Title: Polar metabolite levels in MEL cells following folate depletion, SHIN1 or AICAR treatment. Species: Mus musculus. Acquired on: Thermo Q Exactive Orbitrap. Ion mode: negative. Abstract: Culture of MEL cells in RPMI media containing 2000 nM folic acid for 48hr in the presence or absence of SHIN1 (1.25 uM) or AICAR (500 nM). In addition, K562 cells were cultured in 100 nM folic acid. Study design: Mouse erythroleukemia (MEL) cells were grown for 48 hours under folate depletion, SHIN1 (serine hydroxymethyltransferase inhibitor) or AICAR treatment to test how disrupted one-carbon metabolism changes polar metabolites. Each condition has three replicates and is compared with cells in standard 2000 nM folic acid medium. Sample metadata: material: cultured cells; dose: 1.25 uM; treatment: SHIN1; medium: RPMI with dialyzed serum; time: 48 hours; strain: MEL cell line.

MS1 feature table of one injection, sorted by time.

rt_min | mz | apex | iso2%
5.35 | 172.958 | 4.0e5 | -
5.35 | 170.046 | 2.2e5 | -
5.35 | 217.035 | 1.9e5 | -
5.35 | 212.020 | 1.9e5 | -
5.35 | 275.057 | 1.8e5 | -
5.35 | 406.079 | 1.7e5 | -
5.35 | 333.063 | 1.6e5 | -
5.35 | 232.924 | 1.6e5 | -
5.35 | 143.035 | 1.0e5 | -
5.35 | 305.069 | 8.7e4 | -
5.35 | 124.040 | 8.5e4 | -
5.35 | 201.051 | 7.6e4 | -
5.35 | 421.079 | 7.5e4 | -
5.35 | 363.104 | 7.0e4 | -
5.35 | 248.077 | 6.1e4 | -
5.35 | 94.993 | 6.0e4 | -
5.37 | 140.035 | 1.3e5 | -
5.37 | 212.056 | 1.1e5 | -
5.37 | 405.083 | 5.8e4 | -
5.40 | 288.040 | 3.6e5 | -
5.40 | 245.077 | 2.8e5 | -
5.40 | 346.046 | 1.5e5 | -
5.40 | 245.011 | 9.1e4 | -
5.40 | 345.063 | 8.1e4 | -
5.40 | 265.056 | 5.5e4 | -
5.40 | 99.020 | 5.5e4 | -
5.42 | 171.077 | 4.2e5 | -
5.42 | 110.024 | 4.1e5 | -
5.42 | 200.056 | 3.0e5 | -
5.42 | 303.053 | 2.7e5 | -
5.42 | 375.037 | 1.6e5 | -
5.42 | 103.999 | 1.5e5 | -
5.42 | 246.061 | 1.4e5 | -
5.42 | 152.035 | 1.2e5 | -
5.42 | 213.040 | 1.2e5 | -
5.42 | 302.068 | 9.6e4 | -
5.42 | 143.107 | 7.2e4 | -
5.42 | 264.072 | 7.1e4 | -
5.42 | 187.072 | 7.0e4 | -
5.42 | 210.001 | 6.3e4 | -
5.42 | 313.041 | 6.2e4 | -
5.42 | 491.084 | 5.8e4 | -
5.42 | 153.067 | 5.5e4 | -
5.44 | 100.985 | 6.1e5 | -
5.44 | 111.008 | 6.0e5 | -
5.44 | 347.042 | 5.8e5 | -
5.44 | 293.051 | 4.1e5 | -
5.44 | 109.040 | 2.8e5 | -
5.44 | 251.003 | 2.3e5 | -
5.44 | 346.058 | 1.9e5 | -
5.44 | 393.031 | 1.1e5 | -
5.44 | 229.035 | 1.0e5 | -
5.44 | 211.024 | 9.5e4 | -
5.44 | 173.026 | 9.5e4 | -
5.44 | 272.041 | 8.8e4 | -
5.44 | 279.035 | 6.7e4 | -
5.44 | 292.056 | 6.6e4 | -
5.44 | 80.012 | 6.1e4 | -
5.44 | 328.981 | 5.6e4 | -
5.47 | 393.048 | 4.3e5 | -
5.47 | 127.051 | 3.5e5 | -
5.47 | 318.051 | 2.6e5 | -
5.47 | 373.089 | 2.3e5 | -
5.47 | 116.959 | 1.3e5 | -
5.47 | 182.046 | 1.2e5 | -
5.47 | 245.047 | 1.1e5 | -
5.47 | 163.015 | 8.2e4 | -
5.47 | 267.062 | 6.2e4 | -
5.49 | 247.063 | 3.1e5 | -
5.49 | 225.051 | 2.3e5 | -
5.49 | 305.032 | 2.3e5 | -
5.49 | 270.025 | 2.2e5 | -
5.49 | 217.052 | 1.7e5 | -
5.49 | 247.045 | 1.5e5 | -
5.49 | 231.031 | 1.3e5 | -
5.49 | 215.082 | 9.0e4 | -
5.49 | 130.092 | 8.7e4 | -
5.49 | 363.056 | 7.6e4 | -
5.49 | 257.049 | 6.6e4 | -
5.54 | 220.046 | 2.9e5 | -
5.54 | 297.073 | 5.8e4 | -
5.56 | 136.101 | 2.6e5 | -
5.56 | 176.028 | 2.4e5 | -
5.56 | 131.084 | 5.8e4 | -
5.59 | 258.921 | 6.9e4 | -
5.61 | 318.063 | 1.7e5 | -
5.61 | 257.089 | 1.0e5 | -
5.61 | 144.975 | 8.1e4 | -
5.64 | 193.071 | 1.8e5 | -
5.64 | 372.971 | 1.8e5 | -
5.64 | 198.954 | 9.4e4 | -
5.64 | 122.967 | 9.0e4 | -
5.64 | 164.056 | 7.1e4 | -
5.66 | 127.003 | 1.9e5 | -
5.66 | 232.046 | 1.8e5 | -
5.66 | 104.035 | 1.3e5 | -
5.66 | 316.031 | 6.6e4 | -
5.68 | 111.008 | 6.4e5 | -
5.68 | 88.004 | 5.5e5 | -
5.68 | 179.056 | 1.7e5 | -
5.68 | 388.052 | 6.9e4 | -
5.68 | 242.030 | 6.6e4 | -
5.68 | 157.014 | 6.2e4 | -
5.71 | 158.993 | 8.5e4 | -
5.73 | 304.036 | 6.7e4 | -
5.76 | 256.046 | 5.1e5 | -
5.76 | 373.041 | 4.8e5 | -
5.76 | 343.052 | 1.5e5 | -
5.76 | 399.042 | 1.2e5 | -
5.76 | 226.981 | 6.2e4 | -
5.78 | 112.988 | 2.4e5 | -
5.78 | 380.047 | 1.3e5 | -
5.78 | 154.051 | 9.7e4 | -
5.78 | 141.030 | 9.4e4 | -
5.85 | 198.040 | 2.0e5 | -
5.85 | 346.041 | 1.7e5 | -
5.88 | 184.061 | 7.4e4 | -
5.90 | 141.019 | 1.2e5 | -
5.93 | 118.998 | 2.8e5 | -
5.93 | 171.041 | 1.5e5 | -
5.93 | 270.061 | 1.4e5 | -
5.95 | 111.020 | 2.2e5 | -
5.95 | 217.016 | 1.5e5 | -
5.97 | 201.040 | 9.2e4 | -
5.97 | 199.072 | 6.9e4 | -
5.97 | 436.054 | 6.0e4 | -
6.02 | 261.061 | 2.1e5 | -
6.02 | 160.061 | 1.8e5 | -
6.02 | 232.924 | 1.4e5 | -
6.02 | 123.902 | 7.7e4 | -
6.05 | 185.020 | 3.2e5 | -
6.05 | 157.033 | 7.2e4 | -
6.07 | 231.014 | 2.9e5 | -
6.07 | 206.067 | 1.5e5 | -
6.07 | 430.055 | 7.2e4 | -
6.07 | 267.073 | 5.6e4 | -
6.09 | 219.014 | 7.8e5 | -
6.09 | 159.030 | 1.7e5 | -
6.09 | 131.023 | 9.3e4 | -
6.09 | 350.036 | 6.4e4 | -
6.12 | 191.039 | 1.3e5 | -
6.12 | 280.031 | 6.6e4 | -
6.14 | 374.036 | 2.5e5 | -
6.14 | 392.036 | 1.3e5 | -
6.14 | 373.022 | 6.6e4 | -
6.17 | 221.030 | 4.4e5 | -
6.17 | 413.057 | 4.0e5 | -
6.17 | 281.014 | 1.1e5 | -
6.17 | 321.046 | 1.0e5 | -
6.17 | 240.996 | 6.1e4 | -
6.19 | 102.019 | 6.5e5 | -
6.19 | 237.025 | 5.8e5 | -
6.19 | 189.004 | 5.5e5 | -
6.19 | 437.038 | 4.3e5 | -
6.19 | 325.041 | 3.6e5 | -
6.19 | 141.019 | 3.0e5 | -
6.19 | 390.036 | 2.6e5 | -
6.19 | 194.991 | 1.9e5 | -
6.19 | 436.041 | 1.1e5 | -
6.19 | 369.007 | 1.0e5 | -
6.19 | 165.029 | 1.0e5 | -
6.19 | 390.067 | 9.0e4 | -
6.19 | 295.030 | 8.0e4 | -
6.21 | 429.052 | 4.0e5 | -
6.21 | 364.052 | 3.4e5 | -
6.21 | 377.054 | 3.4e5 | -
6.21 | 124.004 | 3.3e5 | -
6.21 | 228.993 | 3.1e5 | -
6.21 | 144.006 | 3.0e5 | -
6.21 | 368.047 | 2.4e5 | -
6.21 | 419.027 | 1.2e5 | -
6.21 | 423.058 | 1.2e5 | -
6.21 | 115.999 | 1.0e5 | -
6.21 | 366.039 | 9.5e4 | -
6.21 | 118.014 | 9.1e4 | -
6.21 | 395.064 | 9.1e4 | -
6.21 | 373.062 | 8.8e4 | -
6.21 | 376.057 | 8.4e4 | -
6.21 | 351.020 | 7.8e4 | -
6.21 | 208.986 | 7.2e4 | -
6.21 | 382.063 | 6.8e4 | -
6.21 | 167.994 | 6.5e4 | -
6.21 | 327.057 | 6.4e4 | -
6.21 | 459.025 | 5.5e4 | -
6.24 | 321.063 | 3.4e5 | -
6.24 | 165.040 | 2.9e5 | -
6.26 | 349.058 | 5.5e5 | -
6.26 | 288.041 | 2.1e5 | -
6.26 | 348.062 | 1.2e5 | -
6.26 | 351.037 | 1.1e5 | -
6.29 | 156.030 | 9.1e5 | -
6.29 | 226.996 | 8.5e5 | -
6.29 | 335.042 | 7.5e5 | -
6.29 | 103.003 | 5.9e5 | -
6.29 | 187.042 | 5.7e5 | -
6.29 | 393.050 | 5.1e5 | -
6.29 | 409.043 | 4.1e5 | -
6.29 | 362.041 | 3.6e5 | -
6.29 | 381.031 | 2.1e5 | -
6.29 | 353.036 | 1.8e5 | -
6.29 | 419.064 | 1.7e5 | -
6.29 | 381.048 | 1.4e5 | -
6.29 | 247.062 | 1.4e5 | -
6.29 | 275.057 | 1.3e5 | -
6.29 | 401.057 | 1.3e5 | -
6.29 | 405.048 | 1.2e5 | -
6.29 | 408.046 | 1.1e5 | -
6.29 | 141.007 | 8.6e4 | -
6.29 | 178.043 | 8.5e4 | -
6.29 | 410.058 | 7.8e4 | -
6.29 | 96.009 | 6.7e4 | -
6.29 | 390.981 | 6.6e4 | -
6.29 | 129.023 | 6.2e4 | -
6.31 | 203.082 | 7.1e5 | -
6.31 | 135.971 | 2.4e5 | -
6.31 | 390.048 | 1.3e5 | -
6.33 | 148.043 | 2.9e5 | -
6.33 | 209.030 | 2.0e5 | -
6.33 | 206.030 | 9.6e4 | -
6.33 | 319.030 | 7.7e4 | -
6.36 | 337.041 | 2.1e5 | -
6.36 | 308.026 | 1.0e5 | -
6.36 | 202.024 | 6.2e4 | -
6.38 | 236.004 | 5.8e5 | -
6.38 | 154.057 | 3.9e5 | -
6.38 | 229.083 | 3.1e5 | -
6.38 | 201.088 | 2.2e5 | -
6.38 | 255.012 | 6.8e4 | -
6.46 | 103.003 | 5.6e5 | -
6.48 | 221.030 | 4.6e5 | -
6.48 | 413.057 | 3.7e5 | -
6.48 | 100.040 | 9.8e4 | -
6.48 | 433.079 | 7.8e4 | -
6.48 | 317.032 | 6.9e4 | -
6.55 | 164.028 | 4.5e5 | -
6.55 | 90.971 | 1.1e5 | -
6.58 | 157.062 | 7.6e4 | -
6.60 | 243.014 | 1.1e5 | -
6.60 | 425.057 | 7.6e4 | -
6.60 | 139.051 | 5.9e4 | -
6.63 | 261.042 | 8.3e5 | -
6.63 | 334.046 | 1.8e5 | -
6.63 | 260.046 | 1.7e5 | 48
6.63 | 309.046 | 1.4e5 | -
6.63 | 186.045 | 1.4e5 | -
6.65 | 221.030 | 1.7e5 | -
6.65 | 413.057 | 1.2e5 | -
6.65 | 266.998 | 1.1e5 | -
6.65 | 319.047 | 7.6e4 | -
6.67 | 270.101 | 1.4e5 | -
6.67 | 343.052 | 1.3e5 | -
6.70 | 222.098 | 4.2e5 | -
6.70 | 344.976 | 5.8e4 | -
6.75 | 361.057 | 7.8e4 | -
6.77 | 103.003 | 4.3e5 | -
6.77 | 146.017 | 1.6e5 | -
6.77 | 253.031 | 1.3e5 | -
6.80 | 362.053 | 2.6e5 | -
6.80 | 354.068 | 7.1e4 | -
6.82 | 300.036 | 5.9e5 | -
6.84 | 243.062 | 7.9e4 | -
6.87 | 94.980 | 7.9e5 | -
6.89 | 334.058 | 2.8e5 | -
6.89 | 117.004 | 1.4e5 | -
6.89 | 333.062 | 6.5e4 | -
6.97 | 208.010 | 1.2e5 | -
6.97 | 306.051 | 8.3e4 | -
6.97 | 248.002 | 8.0e4 | -
7.09 | 306.063 | 6.0e5 | -
7.09 | 134.046 | 5.6e5 | -
7.09 | 279.052 | 6.5e4 | -
7.09 | 278.068 | 6.0e4 | -
7.09 | 204.970 | 5.9e4 | -
7.13 | 132.982 | 2.7e5 | -
7.17 | 141.017 | 5.3e5 | -
7.17 | 174.992 | 3.4e5 | -
7.17 | 99.006 | 2.4e5 | -
7.17 | 242.015 | 1.2e5 | -
7.17 | 224.004 | 9.4e4 | -
7.17 | 212.004 | 8.0e4 | -
7.17 | 181.009 | 5.8e4 | -
7.21 | 231.051 | 8.8e5 | -
7.21 | 201.025 | 8.2e5 | -
7.21 | 217.003 | 4.7e5 | -
7.21 | 411.040 | 1.2e5 | -
7.21 | 299.064 | 9.1e4 | -
7.21 | 308.098 | 7.4e4 | -
7.25 | 302.051 | 2.4e5 | -
7.25 | 237.091 | 1.9e5 | -
7.25 | 347.062 | 1.2e5 | -
7.25 | 150.017 | 1.0e5 | -
7.29 | 250.020 | 9.1e5 | -
7.29 | 260.040 | 7.7e5 | -
7.29 | 200.020 | 7.4e5 | -
7.29 | 293.051 | 7.0e5 | -
7.29 | 335.062 | 6.7e5 | -
7.29 | 265.002 | 6.1e5 | -
7.29 | 146.046 | 5.7e5 | -
7.29 | 187.093 | 5.7e5 | -
7.29 | 74.025 | 5.2e5 | -
7.29 | 379.052 | 5.1e5 | -
7.29 | 361.041 | 4.5e5 | -
7.29 | 193.035 | 4.5e5 | -
7.29 | 300.072 | 4.2e5 | -
7.29 | 119.035 | 4.1e5 | -
7.29 | 286.057 | 4.1e5 | -
7.29 | 247.026 | 4.0e5 | -
7.29 | 172.030 | 3.9e5 | -
7.29 | 202.035 | 3.9e5 | -
7.29 | 260.077 | 3.5e5 | -
7.29 | 170.009 | 3.5e5 | -
7.29 | 139.015 | 3.5e5 | -
7.29 | 199.024 | 3.3e5 | -
7.29 | 111.020 | 3.2e5 | -
7.29 | 186.041 | 3.0e5 | -
7.29 | 331.078 | 3.0e5 | -
7.29 | 260.021 | 2.9e5 | -
7.29 | 295.067 | 2.7e5 | -
7.29 | 126.019 | 2.7e5 | -
7.29 | 373.089 | 2.5e5 | -
7.29 | 364.088 | 2.3e5 | -
7.29 | 125.035 | 2.0e5 | -
7.29 | 155.009 | 2.0e5 | -
7.29 | 348.057 | 1.8e5 | -
7.29 | 362.072 | 1.7e5 | -
7.29 | 73.029 | 1.7e5 | -
7.29 | 259.045 | 1.3e5 | -
7.29 | 115.040 | 1.1e5 | -
7.33 | 349.041 | 9.1e5 | -
7.33 | 88.004 | 8.7e5 | -
7.33 | 189.003 | 8.6e5 | -
7.33 | 231.014 | 8.5e5 | -
7.33 | 128.983 | 8.3e5 | -
7.33 | 397.039 | 8.0e5 | -
7.33 | 139.999 | 7.8e5 | -
7.33 | 219.014 | 7.4e5 | -
7.33 | 245.030 | 7.4e5 | -
7.33 | 218.030 | 6.6e5 | -
7.33 | 172.025 | 6.5e5 | -
7.33 | 125.996 | 6.2e5 | -
7.33 | 263.040 | 6.2e5 | -
7.33 | 227.000 | 5.7e5 | -
7.33 | 72.993 | 4.9e5 | -
7.33 | 101.005 | 4.8e5 | -
7.33 | 322.041 | 4.2e5 | -
7.33 | 344.062 | 4.1e5 | -
7.33 | 291.035 | 3.9e5 | -
7.33 | 161.045 | 3.8e5 | -
7.33 | 171.041 | 3.6e5 | -
7.33 | 128.011 | 3.5e5 | -
7.33 | 407.063 | 3.5e5 | -
7.33 | 156.030 | 3.4e5 | -
7.33 | 395.047 | 3.3e5 | -
7.33 | 435.058 | 3.2e5 | -
7.33 | 259.009 | 3.1e5 | -
7.33 | 393.048 | 3.1e5 | -
7.33 | 131.035 | 3.0e5 | -
7.33 | 142.014 | 3.0e5 | -
7.33 | 238.020 | 2.9e5 | -
7.33 | 347.043 | 2.9e5 | -
7.33 | 180.975 | 2.6e5 | -
7.33 | 204.015 | 2.6e5 | -
7.33 | 201.004 | 2.3e5 | -
7.33 | 162.041 | 2.3e5 | -
7.33 | 333.046 | 2.2e5 | -
7.33 | 173.057 | 2.0e5 | -
7.33 | 251.040 | 1.8e5 | -
7.33 | 141.030 | 1.7e5 | -
7.33 | 427.063 | 1.6e5 | -
7.33 | 168.030 | 1.5e5 | -
7.33 | 262.056 | 1.4e5 | -
7.33 | 429.079 | 1.4e5 | -
7.33 | 127.999 | 1.4e5 | -
7.33 | 289.056 | 1.3e5 | -
7.33 | 244.046 | 1.3e5 | -
7.33 | 272.041 | 1.3e5 | -
7.33 | 112.004 | 1.1e5 | -
7.33 | 278.051 | 8.9e4 | -
7.33 | 514.082 | 7.0e4 | -
7.36 | 103.003 | 9.1e5 | -
7.36 | 176.020 | 6.1e5 | -
7.36 | 323.062 | 4.7e5 | -
7.36 | 317.051 | 4.5e5 | -
7.36 | 86.001 | 4.5e5 | -
7.36 | 130.022 | 4.3e5 | -
7.36 | 221.066 | 4.0e5 | -
7.36 | 186.955 | 3.8e5 | -
7.36 | 116.983 | 3.6e5 | -
7.36 | 374.041 | 3.2e5 | -
7.36 | 423.058 | 2.8e5 | -
7.36 | 113.024 | 2.8e5 | -
7.36 | 243.014 | 2.6e5 | -
7.36 | 112.051 | 2.4e5 | -
7.36 | 274.056 | 2.2e5 | -
7.36 | 264.072 | 2.1e5 | -
7.36 | 290.051 | 1.9e5 | -
7.36 | 352.052 | 1.8e5 | -
7.36 | 118.014 | 1.6e5 | -
7.36 | 321.065 | 1.5e5 | -
7.36 | 268.057 | 1.4e5 | -
